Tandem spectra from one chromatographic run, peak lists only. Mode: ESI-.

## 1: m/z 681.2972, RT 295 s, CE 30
* 681.296|100
* 653.302|56
* 137.164|36
* 343.371|36
* 624.658|33
* 331.152|32
* 604.856|32
* 95.090|31
* 600.820|30
* 406.826|30
* 206.854|30
* 496.681|29
* 498.683|29
* 295.177|29

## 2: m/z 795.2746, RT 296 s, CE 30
* 100.934|100
* 158.975|31
* 148.831|8
* 139.007|4
* 148.838|4
* 148.850|4
* 148.844|4
* 148.819|3
* 148.825|3

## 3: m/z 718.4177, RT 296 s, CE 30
* 115.850|100
* 608.886|98
* 325.660|91
* 91.968|85
* 81.879|82
* 153.812|81

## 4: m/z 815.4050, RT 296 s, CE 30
* 100.934|100
* 158.975|54

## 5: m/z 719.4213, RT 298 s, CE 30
* 174.956|100
* 242.944|83
* 439.280|44
* 254.121|29
* 501.684|28
* 503.844|28
* 302.046|27
* 395.004|26
* 329.241|26
* 470.271|24
* 145.061|24

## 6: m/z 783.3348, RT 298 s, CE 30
* 126.905|100
* 238.932|5

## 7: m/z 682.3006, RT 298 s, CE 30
* 654.307|100
* 682.301|99
* 405.891|41
* 236.796|38
* 334.946|37
* 503.841|37
* 345.941|35
* 105.037|34
* 352.112|32
* 75.991|32
* 347.328|30
* 182.090|30
* 238.752|30
* 367.786|29

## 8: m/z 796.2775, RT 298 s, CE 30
* 100.934|100
* 158.975|37
* 101.934|30
* 159.976|11
* 139.007|5
* 475.043|3
* 509.897|3
* 628.365|3

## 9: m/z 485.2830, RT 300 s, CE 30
* 485.283|100
* 112.985|1

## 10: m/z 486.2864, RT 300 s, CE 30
* 486.286|100
* 247.231|1
* 100.889|1
* 85.085|1

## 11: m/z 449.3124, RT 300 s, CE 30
* 244.899|100
* 255.235|68
* 366.453|62
* 176.961|53
* 357.024|51
* 165.120|50
* 360.040|49
* 111.866|48
* 227.215|43
* 223.186|42

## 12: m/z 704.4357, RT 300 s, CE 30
* 658.431|100
* 112.986|45
* 439.260|26
* 440.264|25
* 438.257|20
* 278.184|16
* 348.227|15
* 279.187|13
* 657.431|13
* 656.427|11
* 277.181|10
* 349.226|9
* 651.931|8
* 322.899|8

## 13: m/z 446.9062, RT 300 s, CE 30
* 174.956|100
* 242.944|10
* 146.961|5

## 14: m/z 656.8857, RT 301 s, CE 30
* 438.258|100
* 277.181|82
* 278.184|71
* 348.227|70
* 437.255|62
* 347.223|59
* 112.986|43
* 248.961|30
* 205.160|17
* 396.248|15
* 395.244|14
* 180.973|13
* 259.170|9
* 206.164|8

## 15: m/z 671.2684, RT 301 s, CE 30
* 616.211|100
* 421.409|93
* 512.998|93
* 655.998|86
* 296.900|85
* 81.949|84
* 103.058|82
* 76.029|77

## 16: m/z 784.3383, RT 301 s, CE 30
* 126.905|100
* 148.831|19
* 148.841|12
* 148.850|10
* 148.822|10
* 148.813|7
* 100.130|5
* 97.057|5
* 490.308|5
* 144.087|5
* 148.857|4
* 101.028|4
* 141.068|4
* 169.920|4

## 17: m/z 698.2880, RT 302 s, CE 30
* 174.956|100
* 260.170|62
* 317.667|53
* 302.217|52

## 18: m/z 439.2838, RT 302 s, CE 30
* 166.924|100
* 409.296|58
* 373.436|57
* 372.694|52
* 210.154|50
* 338.861|45
* 434.697|43
* 419.856|43
* 374.772|42
* 288.224|42
* 234.912|41
* 122.022|41
* 109.888|39

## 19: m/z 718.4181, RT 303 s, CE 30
* 239.257|100
* 148.901|99
* 132.996|97
* 82.936|96
* 448.724|96
* 202.760|94
* 467.340|94
* 539.152|92
* 204.160|91
* 159.953|91
* 418.305|90

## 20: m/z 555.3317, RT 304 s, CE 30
* 328.129|100
* 327.127|67
* 116.928|20
* 350.843|17
* 284.139|15
* 100.933|7
* 283.137|6
* 409.787|6
* 280.241|6
* 533.149|6
* 533.340|6
* 419.182|6
* 123.120|5
* 244.942|5

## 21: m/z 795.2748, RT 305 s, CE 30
* 100.934|100
* 158.976|44
* 139.007|4

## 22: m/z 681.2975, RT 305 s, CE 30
* 653.304|100
* 681.301|76
* 490.271|28
* 610.565|28
* 78.959|24
* 408.143|23
* 646.336|23
* 478.868|23
* 391.915|22
* 163.027|22
* 159.066|21
* 258.829|21
* 179.101|21
* 269.770|21

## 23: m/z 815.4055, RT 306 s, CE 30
* 100.934|100
* 158.975|52

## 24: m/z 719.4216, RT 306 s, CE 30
* 174.956|100
* 242.944|70
* 671.919|38
* 84.028|35
* 291.777|33
* 413.845|33
* 439.283|33
* 233.139|32
* 406.778|30
* 117.952|27

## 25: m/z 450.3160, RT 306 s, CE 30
* 221.842|100
* 378.875|87
* 367.977|75
* 367.380|74
* 295.741|69
* 279.107|67
* 146.183|67
* 147.920|64
* 377.690|63

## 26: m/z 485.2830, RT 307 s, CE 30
* 485.283|100

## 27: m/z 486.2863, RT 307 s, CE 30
* 486.286|100
* 401.133|1
* 273.727|1
* 377.209|1
* 129.976|1
* 301.132|1
* 439.361|1

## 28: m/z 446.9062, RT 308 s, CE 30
* 174.956|100
* 242.943|8
* 146.961|4

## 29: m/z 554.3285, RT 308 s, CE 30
* 327.127|100
* 116.928|18
* 283.137|10
* 486.286|8
* 100.933|3
* 265.126|3

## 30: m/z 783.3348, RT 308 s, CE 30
* 126.905|100
* 238.932|10
* 102.956|8
* 488.780|5
* 170.944|5
* 410.119|5
* 306.919|5
* 391.982|4
* 279.840|4
* 569.821|4
* 218.237|4
* 439.916|4
* 470.919|4
* 249.848|4

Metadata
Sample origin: Helicoverpa armigera
Acquired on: Thermo Fusion Tribrid Orbitrap
Sample: time: mid response (12-24 h); material: whole larvae; method: negative mode; medium: artificial diet; treatment: artificial diet (control); sample source: Mid
Project: Metabolic and Lipidomic Trade-offs in Helicoverpa armigera: Dynamics Under Plant Protease Inhibitor-Induced Stress
Accession: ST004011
